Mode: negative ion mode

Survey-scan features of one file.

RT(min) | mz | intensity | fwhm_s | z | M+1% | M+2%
0.19 | 299.780 | 4.2e1 | 10 | - | - | -
0.26 | 246.926 | 4.2e1 | 10 | - | - | -
0.26 | 144.894 | 3.6e1 | 12 | - | - | -
0.32 | 363.712 | 4.3e1 | 17 | - | - | -
0.32 | 360.709 | 3.7e1 | 21 | - | - | -
0.34 | 308.775 | 6.9e1 | 35 | - | - | -
0.34 | 303.772 | 4.2e1 | 11 | - | - | -
0.39 | 300.784 | 4.9e1 | 11 | - | - | -
0.43 | 304.778 | 9.2e1 | 18 | - | - | -
0.43 | 307.777 | 6.5e1 | 21 | - | - | -
0.43 | 299.781 | 3.5e1 | 19 | - | - | -
0.51 | 298.786 | 3.9e1 | 11 | - | - | -
0.53 | 300.778 | 4.5e1 | 9 | - | - | -
0.53 | 250.933 | 4.4e1 | 9 | - | - | -
0.56 | 365.715 | 3.9e1 | 9 | - | - | -
0.65 | 307.777 | 4.7e1 | 5 | - | - | -
0.70 | 668.774 | 1.6e2 | 4 | - | - | -
0.71 | 766.766 | 1.3e2 | 4 | - | - | -
0.71 | 636.809 | 1.2e2 | 4 | - | - | -
0.71 | 522.841 | 1.1e2 | 4 | - | - | -
0.73 | 548.837 | 1.4e3 | 5 | 1 | 26 | 26
0.73 | 272.948 | 1.3e3 | 5 | - | - | -
0.73 | 418.881 | 1.3e3 | 5 | 1 | 26 | 26
0.73 | 434.858 | 1.2e3 | 5 | 1 | 12 | 10
0.73 | 564.814 | 1.2e3 | 5 | - | - | -
0.73 | 678.792 | 1.0e3 | 4 | - | - | -
0.73 | 808.748 | 9.9e2 | 4 | - | - | -
0.73 | 402.905 | 8.8e2 | 5 | 1 | 37 | 40
0.73 | 532.860 | 8.6e2 | 5 | - | - | -
0.73 | 792.771 | 6.1e2 | 4 | - | - | -
0.73 | 824.725 | 6.0e2 | 4 | - | - | -
0.73 | 662.813 | 5.8e2 | 4 | - | - | -
0.73 | 274.950 | 5.7e2 | 5 | - | - | -
0.73 | 290.930 | 3.9e2 | 5 | - | - | -
0.73 | 534.860 | 3.7e2 | 5 | - | - | -
0.73 | 924.725 | 2.5e2 | 4 | - | - | -
0.73 | 305.911 | 1.9e2 | 4 | - | - | -
0.73 | 939.704 | 1.7e2 | 4 | - | - | -
0.73 | 1167.656 | 1.5e2 | 4 | - | - | -
0.73 | 778.793 | 1.4e2 | 4 | - | - | -
0.75 | 288.923 | 1.5e3 | 4 | - | - | -
0.75 | 304.901 | 1.4e3 | 6 | - | - | -
0.75 | 174.947 | 7.0e2 | 7 | - | - | -
0.75 | 273.953 | 5.7e2 | 5 | - | - | -
0.75 | 289.931 | 4.1e2 | 5 | - | - | -
0.75 | 146.955 | 2.8e2 | 6 | - | - | -
0.75 | 438.851 | 1.4e2 | 4 | - | - | -
0.75 | 308.901 | 1.2e2 | 5 | - | - | -
0.77 | 158.972 | 4.3e2 | 7 | - | - | -
0.85 | 259.014 | 8.8e1 | 4 | - | - | -
0.87 | 225.919 | 2.5e2 | 6 | - | - | -
0.87 | 107.990 | 4.4e1 | 5 | - | - | -
0.88 | 565.033 | 3.9e2 | 7 | - | - | -
0.90 | 257.886 | 1.5e2 | 7 | - | - | -
0.90 | 195.899 | 9.8e1 | 5 | - | - | -
0.90 | 165.903 | 8.6e1 | 4 | - | - | -
0.90 | 215.870 | 4.1e1 | 3 | - | - | -
0.92 | 243.891 | 4.0e2 | 4 | - | - | -
0.92 | 197.899 | 3.1e2 | 6 | - | - | -
0.92 | 199.895 | 1.2e2 | 4 | - | - | -
0.94 | 377.076 | 4.3e2 | 3 | - | - | -
0.94 | 484.988 | 3.4e2 | 3 | - | - | -
0.94 | 470.978 | 4.6e1 | 4 | - | - | -
0.95 | 438.029 | 8.0e2 | 5 | - | - | -
0.95 | 390.042 | 7.4e2 | 3 | 1 | 20 | -
0.95 | 602.993 | 3.0e2 | 5 | - | - | -
0.95 | 175.017 | 1.2e2 | 3 | - | - | -
0.95 | 540.040 | 8.4e1 | 5 | - | - | -
0.95 | 112.985 | 3.6e1 | 8 | - | - | -
0.97 | 341.099 | 3.1e2 | 9 | - | - | -
0.97 | 260.889 | 1.2e2 | 11 | - | - | -
0.97 | 627.960 | 8.9e1 | 14 | - | - | -
0.97 | 254.889 | 7.4e1 | 11 | - | - | -
0.97 | 134.014 | 3.6e1 | 12 | - | - | -
0.99 | 114.999 | 3.2e2 | 11 | - | - | -
0.99 | 216.897 | 2.8e2 | 13 | - | - | -
0.99 | 214.897 | 1.9e2 | 13 | - | - | -
0.99 | 210.899 | 1.5e2 | 13 | - | - | -
0.99 | 100.964 | 1.3e2 | 11 | - | - | -
0.99 | 212.897 | 1.1e2 | 14 | - | - | -
0.99 | 251.921 | 8.0e1 | 9 | - | - | -
0.99 | 300.938 | 5.1e1 | 9 | - | - | -
0.99 | 344.927 | 5.1e1 | 6 | - | - | -
1.00 | 215.900 | 1.3e2 | 12 | - | - | -
1.00 | 196.966 | 6.2e1 | 7 | - | - | -
1.00 | 302.939 | 5.1e1 | 10 | - | - | -
1.00 | 346.928 | 4.3e1 | 9 | - | - | -
1.00 | 259.891 | 3.8e1 | 4 | - | - | -
1.02 | 213.898 | 1.8e2 | 15 | - | - | -
1.02 | 258.889 | 7.9e1 | 10 | - | - | -
1.02 | 362.891 | 6.8e1 | 11 | - | - | -
1.02 | 324.943 | 5.8e1 | 6 | - | - | -
1.02 | 407.783 | 4.1e1 | 5 | - | - | -
1.04 | 397.775 | 6.8e1 | 11 | - | - | -
1.05 | 494.827 | 5.0e1 | 7 | - | - | -
1.05 | 444.823 | 4.7e1 | 8 | - | - | -
1.05 | 396.774 | 3.6e1 | 10 | - | - | -
1.07 | 398.774 | 7.8e1 | 13 | - | - | -
1.09 | 402.774 | 1.8e2 | 12 | - | - | -
1.09 | 400.774 | 1.7e2 | 14 | - | - | -
1.09 | 404.775 | 1.5e2 | 12 | - | - | -
1.09 | 403.774 | 1.5e2 | 10 | - | - | -
1.09 | 406.775 | 1.4e2 | 14 | - | - | -
1.09 | 401.777 | 1.1e2 | 11 | - | - | -
1.09 | 408.780 | 8.5e1 | 6 | - | - | -
1.09 | 447.819 | 6.9e1 | 4 | - | - | -
1.09 | 446.821 | 5.6e1 | 11 | - | - | -
1.09 | 146.894 | 4.6e1 | 34 | - | - | -
1.09 | 678.722 | 3.9e1 | 8 | - | - | -
1.11 | 262.925 | 1.0e2 | 10 | - | - | -
1.11 | 399.777 | 8.0e1 | 10 | - | - | -
1.11 | 450.825 | 7.9e1 | 12 | - | - | -
1.11 | 378.865 | 7.8e1 | 11 | - | - | -
1.11 | 448.827 | 7.0e1 | 10 | - | - | -
1.11 | 380.861 | 6.5e1 | 6 | - | - | -
1.11 | 492.816 | 5.3e1 | 9 | - | - | -
1.11 | 264.926 | 4.9e1 | 9 | - | - | -
1.11 | 375.854 | 3.7e1 | 8 | - | - | -
1.11 | 332.814 | 3.6e1 | 8 | - | - | -
1.12 | 405.777 | 1.1e2 | 12 | - | - | -
1.12 | 248.936 | 5.4e1 | 18 | - | - | -
1.12 | 394.778 | 4.1e1 | 6 | - | - | -
1.14 | 625.967 | 1.4e2 | 14 | 1 | 31 | -
1.16 | 439.026 | 6.2e1 | 14 | - | - | -
1.17 | 561.900 | 3.9e1 | 7 | - | - | -
1.24 | 304.778 | 7.1e1 | 10 | - | - | -
1.26 | 305.779 | 5.2e1 | 6 | - | - | -
1.28 | 422.011 | 1.5e3 | 4 | 1 | 21 | -
1.28 | 302.780 | 5.8e1 | 14 | - | - | -
1.29 | 246.929 | 4.5e1 | 30 | - | - | -
1.33 | 390.041 | 6.8e2 | 4 | - | - | -
1.34 | 167.015 | 8.4e1 | 5 | - | - | -
1.36 | 248.931 | 4.9e1 | 21 | - | - | -
1.39 | 308.776 | 5.8e1 | 23 | - | - | -
1.43 | 433.948 | 6.7e1 | 4 | - | - | -
1.45 | 540.039 | 3.1e2 | 4 | - | - | -
1.45 | 306.068 | 2.2e2 | 5 | - | - | -
1.45 | 272.082 | 1.2e2 | 6 | - | - | -
1.45 | 361.986 | 1.0e2 | 5 | - | - | -
1.45 | 427.948 | 6.0e1 | 4 | - | - | -
1.45 | 254.072 | 4.8e1 | 5 | - | - | -
1.45 | 358.979 | 3.9e1 | 4 | - | - | -
1.48 | 438.030 | 1.9e3 | 5 | 1 | 18 | 11
1.48 | 437.038 | 1.8e3 | 5 | - | - | -
1.48 | 928.986 | 5.5e2 | 4 | - | - | -
1.48 | 372.032 | 4.3e2 | 5 | - | - | -
1.48 | 491.950 | 3.2e2 | 6 | - | - | -
1.48 | 563.908 | 3.0e2 | 5 | 1 | 24 | -
1.48 | 436.361 | 2.8e2 | 6 | - | - | -
1.48 | 561.907 | 2.2e2 | 5 | - | - | -
1.48 | 438.377 | 9.8e1 | 5 | - | - | -
1.48 | 122.964 | 5.2e1 | 7 | - | - | -
1.50 | 493.944 | 1.9e2 | 5 | 1 | 26 | -
1.50 | 560.911 | 1.8e2 | 5 | - | - | -
1.50 | 557.910 | 1.5e2 | 5 | - | - | -
1.50 | 559.907 | 1.3e2 | 5 | - | - | -
1.50 | 537.954 | 1.3e2 | 6 | - | - | -
1.50 | 639.859 | 1.2e2 | 5 | - | - | -
1.50 | 641.868 | 9.6e1 | 5 | - | - | -
1.50 | 635.832 | 4.6e1 | 5 | - | - | -
1.50 | 636.824 | 4.2e1 | 5 | - | - | -
1.53 | 144.892 | 4.2e1 | 43 | - | - | -
1.55 | 307.776 | 4.9e1 | 27 | - | - | -
1.58 | 158.887 | 9.0e1 | 49 | - | - | -
1.58 | 312.799 | 3.9e1 | 7 | - | - | -
1.60 | 159.888 | 1.3e2 | 574 | - | - | -
1.60 | 156.889 | 1.2e2 | 562 | - | - | -
1.60 | 164.889 | 1.2e2 | 569 | - | - | -
1.60 | 530.808 | 5.2e1 | 5 | - | - | -
1.60 | 384.961 | 4.6e1 | 6 | - | - | -
1.60 | 406.769 | 3.6e1 | 6 | - | - | -
1.62 | 515.935 | 4.7e2 | 7 | - | - | -
1.62 | 286.926 | 3.4e2 | 8 | - | - | -
1.62 | 114.998 | 3.1e2 | 7 | 1 | 9 | -
1.62 | 260.886 | 2.3e2 | 7 | - | - | -
1.62 | 258.886 | 1.6e2 | 7 | - | - | -
1.62 | 242.938 | 1.5e2 | 8 | - | - | -
1.62 | 400.933 | 1.2e2 | 8 | - | - | -
1.62 | 161.888 | 1.1e2 | 570 | - | - | -
1.62 | 417.936 | 9.6e1 | 7 | - | - | -
1.62 | 172.911 | 8.1e1 | 9 | - | - | -
1.62 | 242.875 | 7.7e1 | 6 | - | - | -
1.62 | 316.806 | 7.1e1 | 11 | - | - | -
1.62 | 244.933 | 6.7e1 | 6 | - | - | -
1.62 | 307.779 | 5.4e1 | 8 | - | - | -
1.62 | 303.777 | 5.0e1 | 19 | - | - | -
1.62 | 301.779 | 4.9e1 | 81 | - | - | -
1.62 | 428.819 | 4.9e1 | 8 | - | - | -
1.62 | 598.752 | 4.9e1 | 8 | - | - | -
1.62 | 486.774 | 4.8e1 | 7 | - | - | -
1.62 | 416.855 | 4.7e1 | 8 | - | - | -
1.62 | 325.927 | 4.7e1 | 7 | - | - | -
1.62 | 696.864 | 4.1e1 | 7 | - | - | -
1.62 | 862.786 | 3.7e1 | 6 | - | - | -
1.62 | 592.871 | 3.5e1 | 4 | - | - | -
1.62 | 247.930 | 3.4e1 | 14 | - | - | -
1.63 | 402.933 | 6.9e2 | 8 | 1 | 19 | 51
1.63 | 690.868 | 3.7e2 | 8 | 1 | 29 | 77
1.63 | 162.887 | 2.1e2 | 587 | - | - | -
1.63 | 574.859 | 1.7e2 | 8 | - | - | -
1.63 | 571.851 | 1.6e2 | 5 | - | - | -
1.63 | 288.922 | 1.6e2 | 8 | - | - | -
1.63 | 160.887 | 1.5e2 | 553 | - | - | -
1.63 | 257.887 | 1.3e2 | 8 | - | - | -
1.63 | 254.889 | 1.3e2 | 7 | - | - | -
1.63 | 694.856 | 1.2e2 | 8 | - | - | -
1.63 | 284.925 | 1.1e2 | 8 | - | - | -
1.63 | 259.887 | 1.1e2 | 6 | - | - | -
1.63 | 154.960 | 1.0e2 | 8 | - | - | -
1.63 | 445.930 | 1.0e2 | 9 | - | - | -
1.63 | 198.949 | 9.2e1 | 8 | - | - | -
1.63 | 304.777 | 8.4e1 | 138 | - | - | -
1.63 | 170.914 | 8.4e1 | 6 | - | - | -
1.63 | 688.864 | 7.9e1 | 7 | - | - | -
1.63 | 355.936 | 7.8e1 | 8 | - | - | -
1.63 | 302.776 | 7.7e1 | 28 | - | - | -
1.63 | 248.933 | 7.7e1 | 8 | - | - | -
1.63 | 308.779 | 6.4e1 | 12 | - | - | -
1.63 | 246.932 | 6.2e1 | 10 | - | - | -
1.63 | 196.948 | 5.7e1 | 6 | - | - | -
1.63 | 166.905 | 4.6e1 | 6 | - | - | -
1.63 | 444.801 | 4.5e1 | 4 | - | - | -
1.63 | 718.753 | 4.5e1 | 11 | - | - | -
1.63 | 716.743 | 4.2e1 | 8 | - | - | -
1.63 | 238.869 | 4.0e1 | 6 | - | - | -
1.63 | 405.779 | 3.9e1 | 7 | - | - | -
1.63 | 460.847 | 3.8e1 | 8 | - | - | -
1.63 | 315.805 | 3.8e1 | 7 | - | - | -
1.63 | 441.940 | 3.5e1 | 5 | - | - | -
1.65 | 430.814 | 8.3e1 | 9 | - | - | -
1.65 | 305.776 | 7.0e1 | 52 | - | - | -
1.65 | 434.807 | 4.9e1 | 9 | - | - | -
1.65 | 604.730 | 4.7e1 | 8 | - | - | -
1.65 | 318.804 | 4.5e1 | 8 | - | - | -
1.65 | 482.771 | 4.5e1 | 6 | - | - | -
1.65 | 431.818 | 4.4e1 | 9 | - | - | -
1.65 | 406.778 | 4.0e1 | 8 | - | - | -
1.65 | 200.944 | 3.9e1 | 6 | - | - | -
1.67 | 429.816 | 5.2e1 | 7 | - | - | -
1.67 | 426.820 | 5.0e1 | 8 | - | - | -
1.67 | 622.854 | 4.0e1 | 7 | - | - | -
1.68 | 414.863 | 5.7e1 | 10 | - | - | -
1.68 | 250.936 | 5.5e1 | 80 | - | - | -
1.75 | 300.780 | 4.5e1 | 35 | - | - | -
1.77 | 303.773 | 4.4e1 | 9 | - | - | -
1.80 | 436.030 | 1.7e2 | 5 | - | - | -
1.84 | 763.189 | 5.8e1 | 4 | - | - | -
1.85 | 611.127 | 2.4e2 | 5 | - | - | -
1.87 | 667.043 | 5.7e1 | 5 | - | - | -
1.87 | 307.779 | 4.8e1 | 8 | - | - | -
1.89 | 310.776 | 3.5e1 | 11 | - | - | -
1.94 | 248.929 | 4.8e1 | 24 | - | - | -
1.97 | 450.041 | 1.7e3 | 4 | - | - | -
1.97 | 452.044 | 3.6e2 | 5 | - | - | -
1.99 | 308.775 | 5.0e1 | 14 | - | - | -
2.04 | 307.780 | 4.6e1 | 8 | - | - | -
2.04 | 360.714 | 3.4e1 | 8 | - | - | -
2.06 | 303.776 | 4.6e1 | 21 | - | - | -
2.06 | 310.779 | 4.0e1 | 12 | - | - | -
2.06 | 300.776 | 3.6e1 | 7 | - | - | -
2.09 | 144.892 | 3.7e1 | 21 | - | - | -
2.16 | 363.713 | 3.4e1 | 19 | - | - | -
2.28 | 364.714 | 3.6e1 | 10 | - | - | -
2.31 | 305.776 | 6.3e1 | 51 | - | - | -
2.35 | 307.777 | 5.8e1 | 18 | - | - | -
2.36 | 464.059 | 7.0e2 | 6 | - | - | -
2.36 | 310.777 | 3.9e1 | 18 | - | - | -
2.48 | 303.778 | 4.6e1 | 29 | - | - | -
2.48 | 246.928 | 3.9e1 | 24 | - | - | -
2.55 | 302.778 | 7.6e1 | 90 | - | - | -
2.57 | 306.776 | 7.0e1 | 88 | - | - | -
2.57 | 299.780 | 3.5e1 | 12 | - | - | -
2.57 | 366.718 | 3.4e1 | 8 | - | - | -
2.62 | 300.781 | 4.6e1 | 16 | - | - | -
2.62 | 362.718 | 3.8e1 | 8 | - | - | -
2.69 | 308.776 | 6.3e1 | 35 | - | - | -
2.70 | 306.779 | 6.2e1 | 28 | - | - | -
2.77 | 248.933 | 4.9e1 | 45 | - | - | -
2.77 | 307.782 | 4.4e1 | 8 | - | - | -
2.82 | 478.071 | 2.4e3 | 4 | 1 | 25 | -
2.82 | 436.030 | 6.6e1 | 3 | - | - | -
2.82 | 308.777 | 5.7e1 | 34 | - | - | -
2.82 | 300.782 | 4.1e1 | 21 | - | - | -
2.84 | 306.775 | 7.0e1 | 10 | - | - | -
2.87 | 303.779 | 4.9e1 | 34 | - | - | -
2.87 | 308.773 | 4.8e1 | 10 | - | - | -
2.94 | 362.718 | 3.8e1 | 5 | - | - | -
2.98 | 146.895 | 5.1e1 | 81 | - | - | -
2.98 | 246.929 | 3.9e1 | 84 | - | - | -
2.99 | 305.778 | 5.8e1 | 19 | - | - | -
2.99 | 146.891 | 3.7e1 | 13 | - | - | -
3.03 | 306.067 | 7.5e1 | 4 | - | - | -
3.04 | 248.930 | 4.4e1 | 21 | - | - | -
3.08 | 422.038 | 2.0e3 | 4 | 1 | 19 | -
3.08 | 475.957 | 4.3e2 | 3 | - | - | -
3.08 | 547.915 | 3.0e2 | 3 | - | - | -
3.08 | 546.917 | 1.6e2 | 3 | - | - | -
3.08 | 623.873 | 1.6e2 | 3 | - | - | -
3.08 | 625.876 | 1.4e2 | 3 | - | - | -
3.10 | 436.031 | 4.2e2 | 5 | - | - | -
3.15 | 250.937 | 3.9e1 | 42 | - | - | -
3.15 | 301.779 | 3.7e1 | 24 | - | - | -
3.21 | 310.772 | 3.7e1 | 15 | - | - | -
3.21 | 362.712 | 3.5e1 | 10 | - | - | -
3.23 | 143.894 | 3.5e1 | 123 | - | - | -
3.23 | 144.893 | 3.5e1 | 15 | - | - | -
3.25 | 301.777 | 4.4e1 | 16 | - | - | -
3.27 | 307.777 | 4.8e1 | 50 | - | - | -
3.30 | 158.887 | 8.7e1 | 158 | - | - | -
3.33 | 494.092 | 6.5e2 | 5 | - | - | -
3.35 | 493.096 | 1.4e3 | 4 | - | - | -
3.35 | 951.013 | 5.8e2 | 3 | - | - | -
3.35 | 574.922 | 4.6e2 | 4 | - | - | -
3.35 | 572.924 | 3.2e2 | 4 | - | - | -
3.35 | 451.047 | 3.0e2 | 6 | - | - | -
3.35 | 571.921 | 2.6e2 | 3 | - | - | -
3.35 | 479.035 | 2.6e2 | 4 | - | - | -
3.35 | 570.922 | 1.8e2 | 5 | - | - | -
3.35 | 548.969 | 1.6e2 | 4 | - | - | -
3.35 | 541.962 | 1.5e2 | 6 | - | - | -
3.35 | 550.965 | 9.4e1 | 4 | - | - | -
3.37 | 324.932 | 6.2e1 | 4 | - | - | -
3.38 | 448.048 | 1.7e3 | 5 | - | - | -
3.38 | 502.961 | 3.3e2 | 6 | 1 | 23 | 61
3.40 | 308.773 | 5.7e1 | 8 | - | - | -
3.42 | 303.774 | 4.6e1 | 11 | - | - | -
3.54 | 308.774 | 5.2e1 | 30 | - | - | -
3.55 | 300.782 | 4.1e1 | 5 | - | - | -
3.57 | 307.777 | 5.4e1 | 45 | - | - | -
3.66 | 508.083 | 9.4e1 | 5 | - | - | -
3.69 | 248.933 | 3.7e1 | 27 | - | - | -
3.71 | 739.189 | 2.3e3 | 4 | 1 | 40 | -
3.72 | 308.777 | 6.1e1 | 6 | - | - | -
3.76 | 434.047 | 1.8e3 | 4 | 1 | 21 | -
3.76 | 450.046 | 3.9e2 | 4 | - | - | -
3.76 | 304.776 | 6.9e1 | 21 | - | - | -
3.81 | 771.175 | 7.7e1 | 7 | - | - | -
3.81 | 310.773 | 3.9e1 | 15 | - | - | -
3.86 | 231.061 | 5.4e2 | 4 | - | - | -
3.86 | 302.776 | 7.4e1 | 14 | - | - | -
3.88 | 549.072 | 2.8e2 | 7 | - | - | -
3.89 | 477.047 | 2.3e3 | 4 | 1 | 27 | -
3.93 | 550.073 | 7.2e1 | 7 | - | - | -
3.95 | 609.129 | 2.1e3 | 4 | 1 | 32 | -
3.95 | 713.051 | 1.5e2 | 3 | - | - | -
3.96 | 250.935 | 4.4e1 | 22 | - | - | -
3.96 | 248.933 | 3.8e1 | 42 | - | - | -
3.98 | 431.181 | 1.6e2 | 6 | - | - | -
3.98 | 385.174 | 1.3e2 | 4 | - | - | -
4.01 | 305.777 | 6.3e1 | 73 | - | - | -
4.03 | 431.173 | 5.4e1 | 7 | - | - | -
4.03 | 301.775 | 4.0e1 | 14 | - | - | -
4.05 | 306.777 | 6.4e1 | 26 | - | - | -
4.05 | 302.775 | 6.2e1 | 8 | - | - | -
4.06 | 755.181 | 2.4e2 | 4 | 1 | 38 | -
4.08 | 303.779 | 4.9e1 | 52 | - | - | -
4.08 | 144.892 | 3.7e1 | 58 | - | - | -
4.15 | 563.085 | 1.1e3 | 4 | 1 | 26 | -
4.15 | 209.038 | 1.5e2 | 4 | - | - | -
4.15 | 133.010 | 7.1e1 | 3 | - | - | -
4.17 | 300.783 | 4.4e1 | 11 | - | - | -
4.18 | 308.777 | 5.0e1 | 16 | - | - | -
4.23 | 593.133 | 3.7e3 | 6 | 1 | 34 | 8
4.23 | 737.024 | 2.1e2 | 4 | 1 | 65 | -
4.23 | 735.029 | 1.1e2 | 4 | - | - | -
4.23 | 798.972 | 7.7e1 | 6 | - | - | -
4.23 | 734.031 | 5.5e1 | 5 | - | - | -
4.23 | 797.966 | 4.6e1 | 7 | - | - | -
4.23 | 864.898 | 4.3e1 | 5 | - | - | -
4.23 | 860.899 | 4.1e1 | 4 | - | - | -
4.23 | 646.046 | 3.7e1 | 6 | - | - | -
4.25 | 695.059 | 3.2e2 | 6 | 1 | 32 | 46
4.27 | 796.976 | 1.2e2 | 4 | - | - | -
4.27 | 740.021 | 6.4e1 | 6 | - | - | -
4.27 | 719.015 | 4.6e1 | 4 | - | - | -
4.30 | 146.894 | 4.8e1 | 120 | - | - | -
4.32 | 310.779 | 3.4e1 | 6 | - | - | -
4.34 | 304.779 | 6.7e1 | 17 | - | - | -
4.37 | 307.774 | 4.3e1 | 8 | - | - | -
4.39 | 299.779 | 3.5e1 | 31 | - | - | -
4.40 | 301.779 | 3.7e1 | 35 | - | - | -
4.44 | 813.301 | 8.5e1 | 4 | - | - | -
4.44 | 307.779 | 4.3e1 | 30 | - | - | -
4.44 | 310.774 | 4.0e1 | 46 | - | - | -
4.47 | 480.046 | 3.1e3 | 5 | - | - | -
4.47 | 481.055 | 9.4e2 | 3 | - | - | -
4.47 | 482.052 | 6.6e2 | 3 | - | - | -
4.47 | 535.968 | 1.7e2 | 4 | - | - | -
4.49 | 448.063 | 9.7e2 | 3 | - | - | -
4.49 | 466.056 | 7.4e1 | 4 | - | - | -
4.49 | 250.937 | 3.5e1 | 15 | - | - | -
4.52 | 308.774 | 6.0e1 | 22 | - | - | -
4.52 | 300.782 | 3.5e1 | 8 | - | - | -
4.54 | 302.778 | 7.5e1 | 48 | - | - | -
4.57 | 577.138 | 2.9e3 | 4 | 1 | 33 | -
4.57 | 679.064 | 2.5e2 | 3 | - | - | -
4.57 | 723.026 | 1.8e2 | 4 | - | - | -
4.57 | 721.028 | 1.2e2 | 3 | - | - | -
4.57 | 719.038 | 7.6e1 | 4 | - | - | -
4.57 | 727.061 | 6.1e1 | 3 | - | - | -
